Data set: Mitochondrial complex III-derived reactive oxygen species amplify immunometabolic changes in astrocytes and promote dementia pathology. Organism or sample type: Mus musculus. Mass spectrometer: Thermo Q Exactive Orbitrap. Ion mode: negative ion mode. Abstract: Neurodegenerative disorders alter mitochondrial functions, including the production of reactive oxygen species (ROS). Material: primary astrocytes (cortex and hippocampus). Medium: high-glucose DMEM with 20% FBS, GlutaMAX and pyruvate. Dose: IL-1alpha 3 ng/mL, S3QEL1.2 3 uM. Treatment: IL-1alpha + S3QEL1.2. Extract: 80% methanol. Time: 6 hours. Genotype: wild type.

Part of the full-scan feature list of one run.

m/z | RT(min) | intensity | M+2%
308.057 | 12.72 | 4.5e4 | -
143.054 | 12.72 | 4.4e4 | -
139.007 | 12.72 | 3.4e4 | -
387.092 | 12.74 | 3.0e5 | -
194.901 | 12.74 | 1.4e5 | -
125.035 | 12.74 | 1.0e5 | -
198.959 | 12.74 | 6.0e4 | -
394.846 | 12.74 | 4.9e4 | -
271.105 | 12.74 | 4.3e4 | -
253.093 | 12.74 | 4.0e4 | -
99.020 | 12.77 | 1.8e5 | -
124.007 | 12.77 | 9.6e4 | -
155.046 | 12.77 | 9.0e4 | -
171.103 | 12.77 | 6.3e4 | -
291.027 | 12.77 | 5.2e4 | -
114.028 | 12.77 | 5.2e4 | -
554.778 | 12.77 | 5.1e4 | -
171.041 | 12.77 | 4.6e4 | -
178.044 | 12.77 | 4.2e4 | -
155.021 | 12.77 | 4.1e4 | -
261.001 | 12.79 | 1.7e5 | -
207.014 | 12.79 | 1.7e5 | -
137.024 | 12.79 | 1.5e5 | -
137.940 | 12.79 | 1.1e5 | -
137.987 | 12.79 | 8.4e4 | -
158.082 | 12.79 | 6.8e4 | -
116.983 | 12.79 | 4.0e4 | -
217.030 | 12.79 | 3.9e4 | -
216.013 | 12.79 | 3.4e4 | -
583.045 | 12.79 | 3.2e4 | -
194.913 | 12.79 | 2.9e4 | -
138.020 | 12.81 | 3.0e5 | -
95.976 | 12.81 | 1.5e5 | -
103.040 | 12.81 | 1.2e5 | -
144.066 | 12.81 | 1.2e5 | -
156.066 | 12.81 | 6.6e4 | -
165.055 | 12.81 | 5.9e4 | -
806.752 | 12.81 | 5.8e4 | -
526.833 | 12.81 | 5.4e4 | -
142.014 | 12.81 | 4.8e4 | -
176.951 | 12.81 | 4.3e4 | -
155.035 | 12.81 | 3.1e4 | -
197.895 | 12.83 | 2.9e5 | -
242.991 | 12.83 | 2.4e5 | -
193.953 | 12.83 | 2.3e5 | -
178.884 | 12.83 | 2.2e5 | -
210.007 | 12.83 | 1.9e5 | -
154.014 | 12.83 | 9.0e4 | -
195.016 | 12.83 | 8.6e4 | -
166.018 | 12.83 | 7.9e4 | -
294.871 | 12.83 | 4.9e4 | -
176.997 | 12.83 | 3.4e4 | -
130.014 | 12.83 | 3.2e4 | -
240.018 | 12.83 | 3.2e4 | -
241.059 | 12.85 | 2.5e5 | -
103.004 | 12.85 | 1.5e5 | -
436.827 | 12.85 | 1.5e5 | -
96.994 | 12.85 | 9.9e4 | -
339.036 | 12.85 | 7.1e4 | -
185.082 | 12.85 | 6.6e4 | -
160.061 | 12.85 | 5.5e4 | -
131.091 | 12.85 | 5.0e4 | -
413.870 | 12.85 | 4.2e4 | -
115.051 | 12.85 | 4.2e4 | -
130.039 | 12.85 | 4.1e4 | -
304.991 | 12.85 | 3.9e4 | -
174.041 | 12.85 | 3.9e4 | -
95.014 | 12.85 | 3.6e4 | -
199.007 | 12.85 | 3.3e4 | -
72.009 | 12.85 | 3.0e4 | -
510.860 | 12.87 | 4.1e5 | -
135.945 | 12.87 | 2.6e5 | -
534.804 | 12.87 | 1.9e5 | -
96.945 | 12.87 | 9.3e4 | -
100.040 | 12.87 | 5.3e4 | -
242.080 | 12.87 | 4.2e4 | -
352.890 | 12.87 | 3.6e4 | -
183.041 | 12.87 | 3.0e4 | -
94.990 | 12.89 | 7.2e4 | -
538.818 | 12.89 | 6.1e4 | -
804.788 | 12.89 | 5.8e4 | -
135.031 | 12.89 | 5.5e4 | -
135.971 | 12.89 | 4.5e4 | -
150.002 | 12.89 | 3.1e4 | -
237.061 | 12.89 | 2.9e4 | -
267.991 | 12.89 | 2.8e4 | -
289.033 | 12.91 | 4.3e5 | -
83.025 | 12.91 | 1.4e5 | -
706.813 | 12.91 | 8.2e4 | -
268.988 | 12.91 | 7.1e4 | -
480.981 | 12.91 | 5.7e4 | -
254.936 | 12.91 | 3.7e4 | -
518.844 | 12.91 | 3.6e4 | -
556.786 | 12.91 | 3.3e4 | -
180.030 | 12.91 | 3.2e4 | -
163.015 | 12.91 | 3.2e4 | -
902.765 | 12.91 | 3.2e4 | -
159.965 | 12.91 | 3.1e4 | -
490.881 | 12.91 | 2.9e4 | -
387.010 | 12.93 | 2.1e5 | -
